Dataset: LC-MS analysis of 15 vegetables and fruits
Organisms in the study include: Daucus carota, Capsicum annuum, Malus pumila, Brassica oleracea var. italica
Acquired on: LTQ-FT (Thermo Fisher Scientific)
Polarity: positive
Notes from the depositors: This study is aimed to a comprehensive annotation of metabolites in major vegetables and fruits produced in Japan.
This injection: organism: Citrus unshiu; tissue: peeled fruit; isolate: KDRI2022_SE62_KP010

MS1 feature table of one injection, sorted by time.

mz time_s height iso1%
376.931 651 2.0e5 -
292.970 651 1.4e5 -
628.813 655 3.7e5 -
642.832 655 2.1e5 -
544.855 655 2.0e5 -
630.814 655 2.0e5 -
460.893 655 1.6e5 -
558.870 655 1.5e5 -
632.648 663 5.4e5 -
464.726 663 4.6e5 -
380.765 663 4.4e5 -
548.688 663 4.3e5 -
296.804 663 4.0e5 -
634.647 663 3.5e5 -
718.608 663 3.2e5 -
550.685 663 3.1e5 -
466.724 663 2.1e5 -
716.609 667 4.4e5 -
800.571 667 3.8e5 -
802.569 667 2.8e5 -
970.489 667 1.8e5 -
1054.450 667 1.7e5 -
610.718 671 1.6e5 -
442.796 671 1.2e5 -
542.731 675 2.2e6 -
290.847 675 2.1e6 -
626.692 675 1.8e6 -
458.770 675 1.8e6 6
710.654 675 1.6e6 -
374.808 675 1.5e6 -
794.616 675 1.1e6 -
628.691 675 1.1e6 -
712.652 675 1.1e6 -
544.730 675 1.1e6 -
878.577 675 1.1e6 -
880.574 675 1.0e6 -
796.614 675 9.2e5 15
206.886 675 9.0e5 -
292.845 675 6.1e5 -
962.536 675 5.5e5 -
